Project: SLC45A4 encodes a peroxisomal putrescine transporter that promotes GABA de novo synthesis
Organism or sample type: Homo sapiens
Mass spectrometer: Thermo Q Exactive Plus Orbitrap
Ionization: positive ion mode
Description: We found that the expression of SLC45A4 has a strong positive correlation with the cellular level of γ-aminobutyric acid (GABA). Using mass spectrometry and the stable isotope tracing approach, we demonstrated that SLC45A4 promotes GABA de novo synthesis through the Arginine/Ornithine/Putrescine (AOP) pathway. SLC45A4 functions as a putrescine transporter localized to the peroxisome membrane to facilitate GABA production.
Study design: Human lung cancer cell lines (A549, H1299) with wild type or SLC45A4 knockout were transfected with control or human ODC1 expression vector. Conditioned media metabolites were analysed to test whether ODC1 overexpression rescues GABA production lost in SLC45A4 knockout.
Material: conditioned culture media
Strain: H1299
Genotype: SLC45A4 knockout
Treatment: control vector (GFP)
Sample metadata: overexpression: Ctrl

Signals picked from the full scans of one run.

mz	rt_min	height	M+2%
395.239	7.51	4.9e4	-
205.147	7.51	4.6e4	-
150.179	7.51	4.4e4	-
322.213	7.51	4.2e4	-
147.019	7.52	1.8e5	-
203.223	7.52	7.6e4	-
263.017	7.52	7.2e4	-
349.065	7.52	5.7e4	-
275.110	7.52	4.6e4	-
220.044	7.52	4.5e4	-
393.265	7.52	4.2e4	-
359.092	7.52	1.8e5	-
152.032	7.52	1.6e5	-
252.171	7.52	7.2e4	-
227.089	7.52	4.8e4	-
181.134	7.52	4.7e4	-
371.047	7.53	9.9e4	-
459.017	7.53	8.8e4	-
140.057	7.53	4.7e4	-
354.113	7.53	9.5e4	-
188.035	7.53	7.8e4	-
252.095	7.53	4.5e4	-
184.133	7.53	4.5e4	-
126.066	7.53	4.4e4	-
205.130	7.54	1.4e5	-
208.134	7.54	4.5e4	-
378.092	7.54	6.0e4	-
331.093	7.54	5.2e4	-
315.128	7.54	5.1e4	-
159.113	7.54	4.3e4	-
650.396	7.55	5.4e4	-
326.217	7.55	4.3e4	-
131.047	7.55	8.5e4	-
129.066	7.55	5.4e4	-
117.030	7.56	4.5e4	-
203.092	7.56	4.2e4	-
149.083	7.56	7.2e4	-
102.075	7.56	5.8e4	-
574.912	7.57	8.7e4	-
610.932	7.57	6.9e4	-
268.984	7.57	5.6e4	-
350.327	7.57	4.9e4	-
395.239	7.57	4.4e4	-
159.970	7.57	4.3e4	-
323.197	7.57	4.2e4	-
146.118	7.58	1.1e5	-
235.154	7.58	4.5e4	-
459.304	7.58	4.5e4	-
401.208	7.58	1.5e5	-
330.958	7.58	7.1e4	-
252.189	7.58	5.7e4	-
131.056	7.58	5.5e4	-
393.103	7.58	5.3e4	-
116.082	7.58	4.9e4	-
170.056	7.58	4.8e4	-
195.149	7.58	4.3e4	-
335.182	7.59	8.0e4	-
253.045	7.59	7.4e4	-
207.014	7.59	5.7e4	-
284.999	7.59	5.3e4	-
680.444	7.59	4.8e4	-
241.148	7.59	4.4e4	-
276.018	7.60	4.2e4	-
399.178	7.60	7.0e4	-
188.092	7.60	4.5e4	-
213.160	7.60	4.2e4	-
273.043	7.61	6.0e4	-
393.265	7.61	5.1e4	-
574.912	7.63	6.5e4	-
628.383	7.63	4.9e4	-
196.155	7.63	4.5e4	-
591.938	7.64	7.8e4	-
610.932	7.64	5.1e4	-
222.149	7.64	4.3e4	-
342.239	7.64	4.8e4	-
275.110	7.65	4.4e4	-
76.076	7.65	4.5e4	-
288.290	7.66	2.0e5	-
310.222	7.67	5.5e4	-
301.213	7.67	4.7e4	-
540.330	7.67	4.6e4	-
213.160	7.68	4.4e4	-
147.020	7.69	1.0e5	-
203.092	7.71	4.3e4	-
126.066	7.72	4.4e4	-
302.197	7.74	4.6e4	-
222.149	7.74	4.2e4	-
147.020	7.75	5.0e4	-
402.117	7.75	4.2e4	-
168.077	7.77	4.4e4	-
225.149	7.80	4.3e4	-
163.983	7.81	4.9e4	-
155.043	7.81	2.1e5	-
209.013	7.84	4.4e4	-
169.002	7.85	4.5e4	-
628.383	7.86	4.6e4	-
207.018	7.87	9.8e4	-
200.968	7.87	7.0e4	-
87.056	7.87	2.2e5	-
214.984	7.87	8.6e4	-
276.950	7.87	6.0e4	-
230.917	7.87	5.4e4	-
134.064	7.90	1.4e5	-
185.081	7.91	4.2e4	-
116.035	7.93	7.8e4	-
186.953	7.93	5.7e4	-
287.100	7.93	5.1e4	-
574.912	7.94	4.8e4	-
208.935	7.95	1.0e5	-
591.938	7.99	7.2e4	-
574.912	7.99	5.9e4	-
258.110	7.99	2.3e5	-
254.005	8.02	1.8e5	-
280.092	8.02	4.7e4	-
360.151	8.03	4.2e4	-
574.912	8.04	4.8e4	-
217.107	8.07	9.5e4	-
232.023	8.10	5.5e4	-
182.123	8.12	1.0e5	-
233.005	8.12	5.1e4	-
574.912	8.15	4.6e4	-
610.932	8.15	4.4e4	-
259.105	8.22	4.8e4	-
481.317	8.22	4.4e4	-
197.968	8.24	4.7e4	-
574.911	8.27	4.3e4	-
226.165	8.27	4.3e4	-
160.062	8.30	5.1e4	-
159.113	8.31	4.4e4	-
650.396	8.32	6.2e4	-
606.872	8.32	4.9e4	-
395.239	8.34	4.2e4	-
584.357	8.35	7.0e4	-
540.331	8.35	6.2e4	-
241.116	8.35	5.4e4	-
562.344	8.36	8.7e4	-
429.275	8.37	4.3e4	-
694.423	8.38	6.0e4	-
606.370	8.40	8.1e4	-
562.846	8.40	5.3e4	-
496.304	8.40	5.3e4	-
169.170	8.40	4.2e4	-
217.106	8.41	1.3e5	-
205.033	8.41	6.0e4	-
672.409	8.41	5.0e4	-
451.289	8.41	4.6e4	-
220.044	8.41	4.4e4	-
628.383	8.41	5.9e4	-
275.110	8.41	4.8e4	-
177.038	8.42	9.8e4	-
564.360	8.42	5.5e4	-
227.992	8.42	4.3e4	-
518.318	8.44	8.8e4	-
232.047	8.44	4.6e4	-
481.317	8.45	4.8e4	-
185.165	8.45	5.4e4	-
319.040	8.46	8.8e4	-
108.056	8.46	5.2e4	-
323.197	8.46	4.7e4	-
381.080	8.48	5.8e4	-
309.218	8.48	5.4e4	-
322.213	8.48	5.0e4	-
325.113	8.50	1.3e5	-
363.090	8.50	5.8e4	-
209.139	8.50	4.7e4	-
163.060	8.50	7.4e4	-
318.264	8.50	5.1e4	-
85.029	8.50	4.6e4	-
361.154	8.51	7.3e4	-
145.050	8.51	4.6e4	-
505.024	8.51	6.4e4	-
496.304	8.51	4.6e4	-
400.254	8.53	4.4e4	-
204.994	8.55	4.2e4	-
134.118	8.57	5.4e4	-
239.978	8.58	5.4e4	-
451.289	8.59	4.4e4	-
610.933	8.59	4.2e4	-
150.113	8.62	4.2e4	-
115.123	8.63	6.3e4	-
446.260	8.63	4.5e4	-
180.979	8.63	4.5e4	-
184.046	8.64	5.6e4	-
167.049	8.65	5.9e4	-
280.954	8.66	9.4e4	-
460.276	8.66	5.5e4	-
139.087	8.66	4.4e4	-
200.034	8.67	4.3e4	-
144.928	8.69	7.0e4	-
591.938	8.70	7.1e4	-
127.123	8.72	4.9e4	-
196.155	8.73	4.4e4	-
119.086	8.74	4.3e4	-
180.049	8.76	4.3e4	-
119.086	8.76	4.7e4	-
158.137	8.77	2.1e5	-
225.073	8.77	7.3e4	-
265.177	8.78	1.6e5	-
214.007	8.78	1.3e5	-
313.932	8.78	1.1e5	-
291.950	8.78	1.1e5	-
361.060	8.78	6.9e4	-
171.077	8.78	5.8e4	-
153.077	8.78	4.4e4	-
217.107	8.78	1.1e5	-
173.129	8.78	5.7e4	-
140.057	8.78	5.2e4	-
110.072	8.79	8.3e4	-
117.066	8.79	5.9e4	-
166.052	8.79	5.1e4	-
117.030	8.79	4.5e4	-
227.089	8.79	4.6e4	-
158.067	8.79	4.4e4	-
111.017	8.80	6.3e4	-
87.067	8.80	5.8e4	-
203.223	8.81	1.3e5	-
111.067	8.81	6.1e4	-
147.169	8.82	7.8e4	-
114.067	8.82	4.3e4	-
591.938	8.83	5.8e4	-
163.907	8.85	4.6e4	-
178.881	8.85	4.6e4	-
203.934	8.86	1.2e5	-
217.107	8.87	1.1e5	-
402.212	8.88	4.3e4	-
151.197	8.89	7.7e4	-
150.179	8.89	7.2e4	-
182.139	8.89	4.7e4	-
129.139	8.89	6.8e4	-
233.005	8.89	4.3e4	-
564.360	8.91	4.9e4	-
208.133	8.91	4.3e4	-
178.009	8.92	1.4e5	-
75.101	8.92	5.2e4	-
200.023	8.92	2.2e5	-
591.938	8.92	8.4e4	-
574.912	8.93	4.7e4	-
119.086	8.93	4.2e4	-
267.144	8.97	5.0e4	-
93.022	8.99	4.9e4	-
248.170	9.00	6.3e4	-
217.107	9.01	1.0e5	-
100.051	9.03	6.5e4	-
186.996	9.06	7.4e4	-
206.078	9.07	5.4e4	-
355.012	9.08	7.0e4	-
116.090	9.09	5.5e4	-
222.005	9.10	1.6e5	-
199.039	9.10	4.8e4	-
96.056	9.14	5.3e4	-
241.050	9.16	1.9e5	-
184.889	9.16	1.0e5	-
140.986	9.16	4.2e4	-
186.953	9.19	5.1e4	-
262.982	9.21	9.1e4	-
119.086	9.21	4.5e4	-
241.148	9.24	4.9e4	-
591.939	9.25	4.7e4	-
180.979	9.25	4.5e4	-
125.071	9.35	1.7e5	-
178.023	9.36	6.9e4	-
199.999	9.39	9.4e4	-
139.062	9.39	9.4e4	-
342.177	9.39	5.1e4	-
271.079	9.39	4.9e4	-
139.087	9.39	4.4e4	-
111.056	9.40	2.2e5	-
197.090	9.40	6.9e4	-
141.066	9.40	6.0e4	-
158.067	9.41	4.9e4	-
114.067	9.41	4.8e4	-
254.980	9.41	4.4e4	-
298.150	9.42	6.1e4	-
284.134	9.42	5.1e4	-
189.074	9.42	1.8e5	-
266.174	9.43	4.2e4	-
250.025	9.44	7.7e4	-
84.056	9.44	6.8e4	-
385.210	9.44	5.0e4	-
237.073	9.44	4.2e4	-
226.034	9.44	7.2e4	-
174.149	9.44	5.6e4	-
175.108	9.44	4.5e4	-
167.107	9.44	4.3e4	-
207.124	9.45	4.4e4	-
327.142	9.46	1.3e5	-
259.115	9.46	4.5e4	-
99.045	9.47	5.1e4	-
127.062	9.47	4.8e4	-
123.085	9.48	5.8e4	-
215.053	9.48	5.8e4	-
338.108	9.48	5.7e4	-
245.063	9.48	5.2e4	-
194.154	9.49	6.5e4	-
201.037	9.49	5.1e4	-
208.118	9.49	4.7e4	-
240.131	9.50	4.9e4	-
208.133	9.50	4.3e4	-
222.062	9.51	1.0e5	-
164.921	9.51	2.2e5	-
101.060	9.52	5.4e4	-
160.097	9.52	5.4e4	-
153.103	9.52	5.1e4	-
183.077	9.52	4.5e4	-
392.265	9.52	1.0e5	-
264.145	9.52	4.7e4	-
178.073	9.52	4.6e4	-
199.046	9.52	4.3e4	-
231.063	9.53	1.8e5	-
388.342	9.53	1.0e5	-
250.058	9.53	9.2e4	-
164.079	9.53	6.2e4	-
302.269	9.53	4.9e4	-
388.212	9.53	4.9e4	-
326.196	9.53	4.7e4	-
232.047	9.53	4.3e4	-
294.155	9.54	2.1e5	-
297.218	9.54	1.4e5	-
126.067	9.54	6.5e4	-
284.186	9.54	6.0e4	-
198.113	9.54	5.4e4	-
407.284	9.54	4.5e4	-
182.082	9.54	4.4e4	-
260.002	9.54	4.3e4	-
384.795	9.54	4.3e4	-
240.108	9.54	6.5e4	-
210.097	9.54	4.8e4	-
112.076	9.54	4.4e4	-
168.066	9.54	4.3e4	-
133.028	9.55	8.1e4	-
132.077	9.55	7.6e4	-
138.030	9.55	7.4e4	-
137.983	9.56	2.1e5	-
184.036	9.56	1.4e5	-
259.154	9.56	8.8e4	-
432.860	9.56	6.1e4	-
179.118	9.56	5.7e4	-
167.107	9.56	5.0e4	-
164.092	9.56	4.9e4	-
442.770	9.56	4.7e4	-
350.327	9.56	4.3e4	-
540.331	9.56	4.3e4	-
315.123	9.57	1.5e5	-
252.977	9.57	1.3e5	-
382.838	9.57	1.3e5	-
371.316	9.57	1.2e5	-
344.158	9.57	8.7e4	-
276.196	9.57	7.5e4	-
210.113	9.57	6.0e4	-
302.197	9.57	5.6e4	-
264.884	9.57	5.4e4	-
185.118	9.57	4.8e4	-
131.082	9.57	4.6e4	-
404.250	9.57	4.5e4	-
438.380	9.57	4.4e4	-
309.218	9.57	4.3e4	-
179.128	9.57	4.2e4	-
117.103	9.57	2.3e5	-
183.052	9.57	1.6e5	-
249.073	9.57	1.3e5	-
206.139	9.57	1.3e5	-
140.046	9.57	1.1e5	-
237.159	9.57	8.9e4	-
284.870	9.57	8.8e4	-
437.815	9.57	6.5e4	-
323.197	9.57	4.9e4	-
184.097	9.57	4.5e4	-
564.360	9.57	4.5e4	-
256.264	9.58	5.6e4	-
188.092	9.58	5.0e4	-
131.057	9.58	4.7e4	-
144.935	9.58	5.9e4	-
203.092	9.58	4.7e4	-
197.128	9.58	4.4e4	-
225.196	9.58	4.4e4	-
200.128	9.59	1.8e5	-
158.913	9.59	1.4e5	-
278.862	9.59	1.2e5	-
399.250	9.59	1.0e5	-
419.316	9.59	8.5e4	-
240.906	9.59	8.4e4	-
206.103	9.59	5.7e4	-
185.081	9.59	5.1e4	-
198.062	9.59	4.7e4	-
154.123	9.59	4.7e4	-
157.050	9.60	5.7e4	-
222.149	9.60	4.7e4	-
228.124	9.60	4.6e4	-
406.280	9.61	1.9e5	-
195.114	9.61	1.2e5	-
277.974	9.61	6.9e4	-
442.147	9.61	5.6e4	-
173.067	9.61	4.6e4	-
327.994	9.61	4.4e4	-
270.279	9.61	4.3e4	-
143.082	9.61	4.8e4	-
384.795	9.61	4.5e4	-
132.066	9.63	6.8e4	-
227.176	9.64	5.0e4	-
244.227	9.64	4.8e4	-
